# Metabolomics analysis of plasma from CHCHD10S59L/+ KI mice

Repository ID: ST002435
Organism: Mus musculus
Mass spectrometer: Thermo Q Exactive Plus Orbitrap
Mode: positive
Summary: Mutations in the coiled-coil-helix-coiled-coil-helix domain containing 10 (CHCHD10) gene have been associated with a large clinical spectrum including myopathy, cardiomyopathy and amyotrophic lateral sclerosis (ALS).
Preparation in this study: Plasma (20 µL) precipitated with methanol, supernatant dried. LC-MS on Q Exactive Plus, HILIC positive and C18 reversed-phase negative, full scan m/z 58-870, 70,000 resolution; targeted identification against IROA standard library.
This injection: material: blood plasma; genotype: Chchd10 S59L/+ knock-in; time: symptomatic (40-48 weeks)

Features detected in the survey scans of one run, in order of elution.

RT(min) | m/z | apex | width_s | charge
8.04 | 104.136 | 2.3e6 | 2 | -
8.05 | 58.066 | 2.0e6 | 2 | -
8.05 | 104.080 | 1.6e6 | 3 | -
8.05 | 313.213 | 6.7e5 | 4 | -
8.06 | 758.572 | 1.7e6 | 2 | 1
8.06 | 786.603 | 1.2e6 | 2 | 1
8.06 | 760.586 | 9.1e5 | 2 | -
8.06 | 664.421 | 6.9e5 | 8 | -
8.06 | 788.546 | 4.9e5 | 5 | -
8.06 | 207.207 | 3.6e5 | 4 | -
8.07 | 88.076 | 1.6e6 | 1 | -
8.07 | 59.074 | 6.8e5 | 6 | -
8.07 | 243.184 | 4.1e5 | 4 | -
8.07 | 58.066 | 2.4e6 | 2 | -
8.09 | 88.076 | 1.7e6 | 2 | -
8.11 | 83.061 | 1.3e6 | 6 | -
8.12 | 104.080 | 2.5e6 | 3 | -
8.13 | 104.136 | 1.3e6 | 2 | -
8.13 | 734.499 | 6.3e5 | 5 | -
8.13 | 717.454 | 4.7e5 | 6 | -
8.14 | 718.467 | 6.7e5 | 5 | -
8.14 | 271.202 | 4.0e5 | 3 | -
8.14 | 143.118 | 1.3e6 | 4 | 1
8.14 | 126.092 | 1.3e6 | 4 | 1
8.14 | 716.452 | 7.8e5 | 8 | -
8.14 | 687.444 | 3.6e5 | 4 | -
8.15 | 307.202 | 5.7e5 | 4 | 1
8.16 | 665.460 | 1.8e6 | 4 | -
8.16 | 674.442 | 1.7e6 | 5 | 1
8.16 | 689.400 | 1.1e6 | 5 | -
8.16 | 686.440 | 1.0e6 | 5 | -
8.16 | 732.483 | 3.7e5 | 5 | -
8.17 | 700.397 | 3.9e5 | 4 | 1
8.18 | 104.097 | 4.3e5 | 2 | -
8.18 | 666.463 | 4.0e5 | 4 | 1
8.18 | 684.424 | 5.0e5 | 4 | 1
8.19 | 184.074 | 7.1e5 | 4 | -
8.19 | 112.076 | 5.3e5 | 4 | -
8.20 | 280.140 | 2.2e6 | 27 | -
8.20 | 94.066 | 8.7e5 | 5 | 1
8.20 | 187.091 | 4.5e5 | 4 | -
8.20 | 692.452 | 1.3e6 | 6 | 1
8.20 | 154.098 | 4.8e5 | 5 | -
8.21 | 287.197 | 4.8e5 | 3 | -
8.21 | 224.044 | 3.9e5 | 4 | -
8.22 | 104.071 | 9.1e5 | 5 | 1
8.22 | 208.070 | 4.4e5 | 4 | 1
8.22 | 61.041 | 4.9e5 | 4 | -
8.23 | 302.122 | 5.5e5 | 26 | -
8.23 | 262.129 | 2.3e6 | 26 | -
8.23 | 648.426 | 8.1e5 | 7 | 1
8.23 | 678.473 | 6.9e5 | 4 | 1
8.23 | 489.381 | 5.7e5 | 5 | 1
8.25 | 86.061 | 5.7e5 | 4 | -
8.25 | 100.076 | 4.4e5 | 72 | -
8.25 | 224.113 | 1.3e6 | 7 | -
8.25 | 680.452 | 8.5e5 | 4 | 1
8.26 | 72.082 | 1.1e6 | 22 | -
8.27 | 676.457 | 6.3e5 | 5 | 1
8.27 | 83.061 | 1.1e6 | 18 | -
8.27 | 746.463 | 4.6e5 | 8 | 1
8.27 | 688.457 | 1.0e6 | 5 | 1
8.28 | 470.300 | 4.0e5 | 4 | 1
8.29 | 448.318 | 6.6e5 | 5 | 1
8.29 | 146.118 | 6.5e5 | 4 | 1
8.30 | 636.389 | 2.2e6 | 5 | 1
8.31 | 706.468 | 2.6e6 | 4 | 1
8.31 | 660.426 | 8.5e5 | 5 | 1
8.31 | 650.405 | 5.1e5 | 4 | 1
8.31 | 728.450 | 4.2e5 | 3 | 1
8.33 | 86.061 | 5.5e5 | 4 | -
8.34 | 688.419 | 1.9e6 | 4 | 1
8.34 | 704.392 | 8.7e5 | 3 | 1
8.34 | 678.436 | 6.4e5 | 4 | -
8.34 | 691.440 | 5.5e5 | 7 | -
8.34 | 833.654 | 4.4e5 | 4 | 1
8.34 | 835.669 | 4.0e5 | 4 | 1
8.35 | 187.108 | 9.8e5 | 5 | 1
8.36 | 690.437 | 1.5e6 | 7 | -
8.36 | 686.442 | 3.9e5 | 5 | -
8.36 | 668.393 | 3.6e5 | 4 | 1
8.37 | 646.410 | 2.5e6 | 5 | 1
8.37 | 662.429 | 1.4e6 | 4 | 1
8.37 | 684.411 | 7.9e5 | 4 | 1
8.37 | 184.074 | 9.3e5 | 7 | -
8.37 | 678.473 | 5.9e5 | 4 | 1
8.37 | 704.452 | 9.9e5 | 6 | 1
8.38 | 658.408 | 1.6e6 | 5 | 1
8.38 | 674.381 | 1.1e6 | 4 | 1
8.39 | 799.672 | 7.3e5 | 6 | 1
8.40 | 650.441 | 9.7e5 | 6 | 1
8.40 | 809.656 | 5.6e5 | 4 | 1
8.41 | 158.093 | 4.6e5 | 4 | -
8.42 | 674.441 | 6.9e5 | 4 | 1
8.43 | 785.656 | 2.4e6 | 7 | 1
8.44 | 172.134 | 4.1e5 | 11 | -
8.46 | 675.408 | 3.6e5 | 5 | -
8.46 | 88.076 | 1.6e6 | 21 | -
8.46 | 58.066 | 4.9e5 | 2 | -
8.46 | 690.377 | 4.9e5 | 2 | 1
